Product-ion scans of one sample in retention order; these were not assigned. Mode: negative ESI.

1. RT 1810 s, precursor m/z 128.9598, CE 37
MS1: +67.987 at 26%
58.0194 (738), 63.9486 (956), 67.0158 (912), 74.9662 (971), 76.8757 (839), 82.9866 (899), 97.9432 (831), 99.0606 (741), 99.9990 (872), 105.0804 (885), 109.9421 (909), 115.1406 (870), 125.0005 (774), 125.0699 (999)

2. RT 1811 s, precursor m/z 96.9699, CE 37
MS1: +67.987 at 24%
78.9592 (999)

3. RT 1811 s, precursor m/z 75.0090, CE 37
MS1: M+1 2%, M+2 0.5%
72.9932 (60), 75.0089 (999)

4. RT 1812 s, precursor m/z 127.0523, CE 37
126.9054 (999), 127.0493 (8)

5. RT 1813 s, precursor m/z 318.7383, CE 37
61.7939 (11), 72.6694 (16), 108.9163 (11), 126.9051 (224), 318.7383 (999)

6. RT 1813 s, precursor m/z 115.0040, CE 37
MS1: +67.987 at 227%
56.1052 (222), 61.7259 (206), 62.3328 (192), 63.5990 (186), 71.3940 (999), 98.3130 (230), 107.6528 (217), 107.8528 (228)

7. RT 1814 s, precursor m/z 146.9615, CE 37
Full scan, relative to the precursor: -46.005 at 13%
64.1159 (451), 72.4381 (999), 90.5856 (505), 125.4431 (513), 137.7530 (453)

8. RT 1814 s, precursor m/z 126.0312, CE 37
64.0826 (634), 72.4207 (999), 97.8862 (707)

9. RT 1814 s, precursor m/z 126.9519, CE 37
126.9053 (999), 127.0494 (6)

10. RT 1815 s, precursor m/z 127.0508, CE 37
126.9052 (999), 127.0492 (11)

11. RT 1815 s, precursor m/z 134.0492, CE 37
55.6653 (43), 60.6795 (38), 89.1732 (42), 92.0253 (46), 107.0365 (343), 116.6584 (41), 134.0476 (999)

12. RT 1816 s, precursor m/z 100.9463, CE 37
84.9513 (38), 100.9464 (999)

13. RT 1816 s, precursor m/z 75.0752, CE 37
72.9932 (999)

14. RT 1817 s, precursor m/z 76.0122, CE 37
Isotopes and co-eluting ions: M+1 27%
54.1358 (117), 54.4570 (128), 60.6317 (120), 61.0154 (118), 69.2862 (110), 72.4241 (268), 76.0125 (999)

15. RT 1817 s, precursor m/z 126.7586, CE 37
126.9054 (999), 127.0519 (6)

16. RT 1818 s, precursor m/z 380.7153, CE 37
126.9054 (999), 380.7162 (124)

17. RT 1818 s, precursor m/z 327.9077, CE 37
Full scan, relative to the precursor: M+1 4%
71.5164 (28), 71.5197 (87), 72.2840 (21), 83.8141 (33), 114.4381 (28), 115.4044 (23), 125.7759 (26), 126.9055 (999), 302.3903 (26)

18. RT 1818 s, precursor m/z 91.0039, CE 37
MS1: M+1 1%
71.6780 (999), 78.3427 (238), 79.5425 (235), 84.2070 (234)

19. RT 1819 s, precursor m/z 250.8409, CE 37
100.9462 (999), 126.9052 (138), 232.1128 (71), 250.8396 (110)

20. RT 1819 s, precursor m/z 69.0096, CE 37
68.9961 (818), 69.0094 (999)

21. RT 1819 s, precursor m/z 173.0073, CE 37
51.9353 (51), 75.0090 (999), 108.9273 (48), 154.9477 (353)

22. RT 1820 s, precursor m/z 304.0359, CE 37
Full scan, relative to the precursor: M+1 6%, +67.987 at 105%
53.2419 (846), 56.4442 (938), 56.5425 (954), 62.0880 (816), 63.9561 (867), 76.8316 (786), 82.3902 (761), 127.4606 (888), 129.6645 (771), 193.6131 (999), 196.5236 (975), 298.8875 (898)

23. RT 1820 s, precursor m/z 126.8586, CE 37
126.9053 (999)

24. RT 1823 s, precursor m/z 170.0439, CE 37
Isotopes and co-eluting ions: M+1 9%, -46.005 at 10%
80.0001 (44), 80.0045 (53), 94.8671 (51), 96.0033 (46), 102.0563 (999), 144.1545 (47)

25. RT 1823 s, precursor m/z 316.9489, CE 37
112.9859 (237), 126.9054 (999), 188.0098 (30)

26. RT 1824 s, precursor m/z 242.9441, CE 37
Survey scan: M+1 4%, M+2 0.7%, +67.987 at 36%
67.8923 (34), 72.0419 (53), 102.0566 (31), 114.1505 (38), 118.9666 (230), 146.9615 (640), 174.9566 (999)

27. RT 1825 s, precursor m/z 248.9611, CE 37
98.9492 (999), 112.9859 (286), 126.9050 (165)

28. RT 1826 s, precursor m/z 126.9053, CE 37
126.9054 (999)

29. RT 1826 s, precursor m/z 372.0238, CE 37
126.9054 (999)

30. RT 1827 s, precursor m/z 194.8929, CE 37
126.9054 (999), 194.8929 (32)

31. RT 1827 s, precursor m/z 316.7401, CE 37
112.9860 (39), 126.9054 (255), 191.8474 (6), 316.7405 (999)

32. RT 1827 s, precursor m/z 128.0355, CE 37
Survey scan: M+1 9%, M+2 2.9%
72.4110 (163), 73.2722 (96), 78.7412 (88), 121.6943 (108), 128.0357 (999)

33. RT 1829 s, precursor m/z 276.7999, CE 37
126.9052 (999), 276.8001 (842)

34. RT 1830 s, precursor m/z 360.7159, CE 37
71.0574 (316), 126.9053 (803), 129.0515 (81), 187.9230 (84), 360.7161 (999)

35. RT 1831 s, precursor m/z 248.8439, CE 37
98.9493 (999), 112.9861 (439), 126.9057 (136), 176.9596 (20), 248.8438 (192)

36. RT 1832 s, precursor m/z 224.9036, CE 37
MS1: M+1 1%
126.9053 (999), 224.9034 (39)

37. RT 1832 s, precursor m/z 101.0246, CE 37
84.9513 (999)

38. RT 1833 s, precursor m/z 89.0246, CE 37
60.3744 (334), 71.7347 (371), 72.8072 (540), 80.4828 (408), 89.0246 (999)

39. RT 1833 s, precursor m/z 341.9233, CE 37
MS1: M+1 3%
52.9281 (71), 57.2049 (67), 60.5466 (71), 84.0486 (70), 104.2472 (73), 119.3587 (73), 121.7775 (65), 126.9055 (999), 179.3976 (69), 245.6952 (67), 272.5090 (66)

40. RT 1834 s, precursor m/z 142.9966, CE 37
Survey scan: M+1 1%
67.0642 (59), 73.6816 (59), 73.8099 (47), 75.0089 (999), 85.9880 (60)

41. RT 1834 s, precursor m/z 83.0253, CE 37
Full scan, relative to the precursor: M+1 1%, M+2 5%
54.5401 (71), 54.9712 (65), 72.8900 (87), 76.5617 (76), 83.0252 (999)

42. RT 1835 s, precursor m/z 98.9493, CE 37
82.9543 (46), 98.9493 (999)

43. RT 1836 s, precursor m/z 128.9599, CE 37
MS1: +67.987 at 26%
50.7032 (664), 72.5832 (754), 73.1513 (999), 82.2259 (680)

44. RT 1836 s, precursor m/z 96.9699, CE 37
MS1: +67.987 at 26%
54.4726 (43), 63.6066 (38), 78.9592 (999), 88.8139 (39), 96.9702 (46)

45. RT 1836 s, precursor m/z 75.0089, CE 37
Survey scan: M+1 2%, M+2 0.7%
72.9933 (66), 75.0090 (999)

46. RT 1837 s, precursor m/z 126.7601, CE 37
126.9053 (999), 127.0493 (8)

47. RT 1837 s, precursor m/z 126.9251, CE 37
126.9054 (999)

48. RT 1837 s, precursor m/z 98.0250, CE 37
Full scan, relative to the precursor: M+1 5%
65.6620 (999)

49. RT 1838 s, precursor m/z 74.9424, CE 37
72.9933 (999), 74.9420 (88)

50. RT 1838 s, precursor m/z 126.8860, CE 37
126.9053 (999), 127.0489 (8)

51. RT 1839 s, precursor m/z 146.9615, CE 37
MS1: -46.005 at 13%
72.4368 (999), 74.6954 (710)

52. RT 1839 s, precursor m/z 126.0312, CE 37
59.7428 (320), 71.3916 (999), 71.3948 (411), 97.3888 (397), 105.9002 (350), 126.0308 (540)

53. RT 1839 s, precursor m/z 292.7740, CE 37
85.9366 (60), 126.9051 (999), 208.1514 (66), 292.7734 (277)

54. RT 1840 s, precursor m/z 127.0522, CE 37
126.9054 (999), 127.0494 (8)

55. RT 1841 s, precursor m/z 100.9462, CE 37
84.9513 (43), 100.9464 (999)

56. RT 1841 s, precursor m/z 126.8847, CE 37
126.9054 (999), 127.0498 (8)

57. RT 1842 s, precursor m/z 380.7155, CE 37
126.9053 (999), 380.7157 (164)

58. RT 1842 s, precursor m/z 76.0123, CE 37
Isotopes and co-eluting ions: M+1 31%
56.9074 (90), 66.8862 (89), 68.0891 (98), 76.0121 (999)

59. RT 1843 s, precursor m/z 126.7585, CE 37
126.9054 (999)

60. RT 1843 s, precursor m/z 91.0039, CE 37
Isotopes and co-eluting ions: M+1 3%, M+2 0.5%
72.9711 (999), 85.3347 (939)

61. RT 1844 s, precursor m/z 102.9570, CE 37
59.0138 (999), 64.7364 (185), 68.8900 (225), 70.2875 (212), 72.6913 (263), 75.5524 (188), 86.1578 (176)

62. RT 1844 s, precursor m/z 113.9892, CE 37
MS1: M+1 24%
54.8943 (910), 75.0451 (999), 106.4805 (810)

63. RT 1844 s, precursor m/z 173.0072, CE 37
72.3813 (77), 75.0089 (999), 97.3884 (36), 111.5361 (34), 154.9476 (435), 160.6812 (39), 163.6449 (39)

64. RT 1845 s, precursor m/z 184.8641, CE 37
126.9053 (999), 137.9666 (70), 176.9369 (64), 184.8639 (352)

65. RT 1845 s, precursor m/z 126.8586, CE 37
126.9053 (999), 127.0494 (7)

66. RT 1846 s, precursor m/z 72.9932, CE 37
56.0596 (532), 72.9931 (999)

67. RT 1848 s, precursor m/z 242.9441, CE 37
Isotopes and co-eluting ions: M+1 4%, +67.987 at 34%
118.9668 (106), 146.9617 (509), 174.9567 (999), 210.2557 (30)

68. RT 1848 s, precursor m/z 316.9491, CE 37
112.9859 (172), 126.9054 (999)

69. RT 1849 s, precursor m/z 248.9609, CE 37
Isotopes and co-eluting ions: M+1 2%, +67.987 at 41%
72.0389 (42), 78.0748 (28), 87.8997 (31), 98.9494 (999), 112.9860 (356), 126.9054 (121)

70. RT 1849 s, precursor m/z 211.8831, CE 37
54.9197 (29), 113.9289 (30), 126.9055 (999), 211.8840 (72)

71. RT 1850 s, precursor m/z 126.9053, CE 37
126.9054 (999)

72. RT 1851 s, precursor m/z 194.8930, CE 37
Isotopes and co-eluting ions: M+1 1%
70.9972 (34), 126.9054 (999), 194.8929 (37)

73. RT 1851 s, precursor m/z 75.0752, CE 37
72.9934 (999), 75.0743 (115)

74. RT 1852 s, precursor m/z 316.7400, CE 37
112.9861 (37), 126.9054 (201), 316.7405 (999)

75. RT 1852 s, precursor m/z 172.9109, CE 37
75.0090 (999), 116.9330 (34), 154.0034 (35), 154.9479 (404)

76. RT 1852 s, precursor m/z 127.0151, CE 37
126.9054 (999), 127.0487 (7)

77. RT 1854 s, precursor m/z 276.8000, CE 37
126.9054 (999), 276.8001 (866)

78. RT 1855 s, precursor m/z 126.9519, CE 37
126.9053 (999)

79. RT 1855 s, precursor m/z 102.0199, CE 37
61.8081 (999), 74.5921 (882)

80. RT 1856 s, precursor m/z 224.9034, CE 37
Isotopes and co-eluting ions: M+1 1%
126.9054 (999), 224.9040 (37)

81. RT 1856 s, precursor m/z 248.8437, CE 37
57.0819 (36), 71.0214 (340), 98.9494 (999), 112.9860 (721), 126.9058 (102), 248.8437 (204)

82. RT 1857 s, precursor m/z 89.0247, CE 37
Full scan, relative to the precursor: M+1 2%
66.8163 (941), 89.0246 (999)

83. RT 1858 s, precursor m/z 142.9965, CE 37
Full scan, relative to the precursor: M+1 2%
56.1407 (44), 57.2184 (40), 72.8054 (75), 75.0089 (999)

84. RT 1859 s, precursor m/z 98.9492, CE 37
82.9544 (47), 98.9493 (999)

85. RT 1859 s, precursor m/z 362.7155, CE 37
115.0913 (124), 126.9055 (952), 318.7463 (176), 362.7152 (999)

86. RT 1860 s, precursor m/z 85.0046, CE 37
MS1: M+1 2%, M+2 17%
56.5747 (254), 58.0555 (207), 58.2460 (217), 75.7648 (219), 85.0045 (999)

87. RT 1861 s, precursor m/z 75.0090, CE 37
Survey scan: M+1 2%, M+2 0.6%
72.9933 (75), 75.0089 (999)

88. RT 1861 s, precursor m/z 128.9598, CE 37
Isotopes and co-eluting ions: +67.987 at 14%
52.3093 (559), 55.6039 (524), 60.7478 (539), 72.4163 (999), 75.1978 (553), 95.2157 (534)

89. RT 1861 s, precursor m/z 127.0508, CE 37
126.9053 (999), 127.0497 (8)

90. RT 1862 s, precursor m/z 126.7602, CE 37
126.9054 (999)

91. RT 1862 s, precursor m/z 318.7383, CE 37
76.1281 (10), 126.9055 (225), 128.6763 (10), 318.7385 (999)

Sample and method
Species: Mus musculus
Mass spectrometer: Thermo Q Exactive Plus Orbitrap
Study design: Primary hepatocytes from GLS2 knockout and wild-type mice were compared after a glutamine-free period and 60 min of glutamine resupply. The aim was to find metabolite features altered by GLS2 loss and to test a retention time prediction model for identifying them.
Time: 60 min after glutamine
Material: primary hepatocytes
Treatment: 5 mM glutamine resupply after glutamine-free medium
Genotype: wild type
Sample: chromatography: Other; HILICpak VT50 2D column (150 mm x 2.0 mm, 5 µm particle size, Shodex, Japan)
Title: GLS2KO vs WT mouse hepatocytes
Accession: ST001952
